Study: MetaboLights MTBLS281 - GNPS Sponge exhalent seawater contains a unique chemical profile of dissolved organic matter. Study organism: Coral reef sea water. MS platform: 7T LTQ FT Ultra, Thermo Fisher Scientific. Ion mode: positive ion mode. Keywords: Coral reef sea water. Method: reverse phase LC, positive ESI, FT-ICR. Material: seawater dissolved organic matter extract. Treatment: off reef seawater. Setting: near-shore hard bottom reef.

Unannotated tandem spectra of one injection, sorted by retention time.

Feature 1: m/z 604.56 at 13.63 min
'301.095','10' '541.041','6' '542.237','9' '559.866','11' '561.265','10' '568.128','9' '568.797','8' '586.123','100' '587.160','53' '595.964','7'

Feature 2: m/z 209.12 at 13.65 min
'121.153','4' '148.986','11' '150.993','5' '153.098','10' '163.046','16' '164.935','7' '167.040','16' '173.055','5' '181.062','9' '191.025','100'

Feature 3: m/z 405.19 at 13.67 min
'341.172','10' '343.148','3' '345.161','7' '359.140','13' '361.203','5' '369.252','13' '373.022','3' '377.083','5' '387.075','100' '388.178','9'

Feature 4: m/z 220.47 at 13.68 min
'163.066','11' '174.129','11' '174.985','11' '177.061','17' '178.202','12' '179.134','23' '192.097','19' '192.984','17' '202.062','100' '203.038','81'

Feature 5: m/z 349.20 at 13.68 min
'285.233','5' '289.146','5' '295.201','3' '303.077','12' '304.138','5' '305.022','5' '313.064','16' '321.218','4' '331.118','100' '332.217','11'

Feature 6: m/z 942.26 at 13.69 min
'879.345','64' '880.055','27' '897.142','20' '897.851','32' '900.224','21' '906.105','20' '923.133','37' '923.677','100' '924.466','32' '933.404','23'

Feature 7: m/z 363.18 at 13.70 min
'299.256','7' '301.133','3' '303.156','5' '317.278','15' '318.148','7' '319.185','5' '327.141','18' '344.254','13' '345.077','100' '346.095','8'

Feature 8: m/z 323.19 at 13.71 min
'235.205','29' '259.154','6' '262.999','5' '277.002','19' '278.070','5' '279.151','5' '287.117','18' '295.108','6' '305.119','100' '306.107','4'

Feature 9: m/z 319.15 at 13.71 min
'241.113','4' '245.092','4' '255.124','7' '259.052','6' '273.158','16' '275.042','6' '277.015','6' '283.049','15' '291.205','6' '301.108','100'

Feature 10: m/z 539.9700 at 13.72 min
'284.013','15' '412.268','14' '459.057','12' '479.930','28' '494.311','13' '503.170','32' '504.112','27' '521.052','100' '522.060','97' '523.031','13'

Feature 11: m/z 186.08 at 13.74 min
'126.065','24' '127.002','5' '128.118','2' '140.017','8' '141.968','5' '143.871','37' '157.999','9' '167.974','100' '169.103','4' '186.079','18'

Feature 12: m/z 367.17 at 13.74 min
'305.020','4' '307.162','5' '321.145','15' '322.118','8' '323.147','6' '331.150','13' '339.063','4' '348.148','11' '349.053','100' '350.106','11'

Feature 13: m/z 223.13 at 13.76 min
'149.117','6' '153.012','6' '159.154','6' '162.965','14' '164.912','12' '176.926','20' '179.103','8' '181.071','13' '195.085','12' '205.054','100'

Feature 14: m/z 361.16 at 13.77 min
'297.057','7' '301.099','9' '315.122','19' '316.069','6' '317.187','6' '325.104','15' '333.106','6' '342.186','16' '343.023','100' '344.089','8'

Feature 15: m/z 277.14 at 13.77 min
'213.026','7' '214.966','6' '217.037','14' '231.040','13' '233.120','12' '235.186','8' '241.103','7' '249.079','11' '259.114','100' '260.043','6'

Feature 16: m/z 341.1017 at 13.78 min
'242.966','36' '249.061','8' '260.981','100' '277.022','13' '279.058','7' '281.093','18' '295.131','28' '297.129','9' '305.091','10' '323.076','66'

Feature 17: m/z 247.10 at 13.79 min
'177.058','5' '187.154','7' '189.087','49' '191.054','7' '201.159','12' '203.195','5' '205.010','7' '215.161','4' '219.066','8' '229.060','100'

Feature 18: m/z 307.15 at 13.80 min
'243.172','8' '245.129','5' '247.093','9' '261.090','13' '262.083','8' '271.139','19' '279.015','6' '288.189','12' '289.075','100' '290.057','6'

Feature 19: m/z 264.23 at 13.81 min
'204.131','8' '218.057','6' '219.137','100' '219.996','5' '221.153','4' '222.101','5' '236.070','9' '237.039','2' '246.064','54' '246.999','65'

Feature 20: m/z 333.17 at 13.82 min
'241.103','4' '269.226','8' '271.104','4' '273.082','11' '287.009','20' '288.121','4' '289.094','5' '297.043','15' '305.072','4' '315.085','100'

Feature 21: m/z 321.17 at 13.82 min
'243.150','4' '257.139','7' '261.166','6' '275.119','14' '277.162','5' '285.155','17' '293.055','6' '303.107','100' '304.194','5' '321.174','7'

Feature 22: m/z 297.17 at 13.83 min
'237.157','28' '251.113','15' '252.220','4' '253.073','6' '255.207','6' '261.084','11' '265.242','4' '269.083','11' '278.993','100' '280.063','12'

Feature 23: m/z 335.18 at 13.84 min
'271.039','6' '275.126','6' '281.169','3' '289.122','13' '290.079','5' '291.019','4' '299.066','17' '307.032','5' '317.046','100' '318.042','5'

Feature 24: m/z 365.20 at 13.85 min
'301.154','5' '305.126','3' '319.060','19' '320.154','6' '321.109','4' '329.085','17' '337.085','5' '346.186','10' '347.117','100' '348.168','9'

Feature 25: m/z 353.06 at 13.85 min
'123.109','10' '207.172','10' '225.089','16' '307.069','16' '308.076','6' '309.118','7' '317.121','14' '334.100','19' '335.064','100' '336.158','8'

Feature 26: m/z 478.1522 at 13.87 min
'398.095','2' '415.229','2' '432.258','2' '433.240','3' '441.005','2' '442.033','57' '443.233','2' '459.223','13' '460.001','100' '461.073','4'

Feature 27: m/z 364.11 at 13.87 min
'201.142','42' '202.071','14' '220.170','18' '319.042','17' '327.111','17' '328.077','12' '329.083','25' '345.128','64' '346.106','100' '347.072','55'

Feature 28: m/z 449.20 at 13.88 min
'344.955','5' '385.163','7' '387.084','6' '403.211','17' '404.283','9' '405.175','8' '413.234','22' '430.203','18' '431.147','100' '432.190','20'

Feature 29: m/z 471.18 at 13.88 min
'281.093','14' '299.159','40' '367.163','12' '385.122','38' '425.176','5' '427.244','5' '435.111','21' '452.239','34' '453.112','100' '454.141','16'

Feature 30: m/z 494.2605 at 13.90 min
'172.872','36' '258.805','33' '344.782','47' '362.964','19' '422.238','27' '430.993','25' '458.296','21' '459.115','27' '476.113','100' '477.094','29'
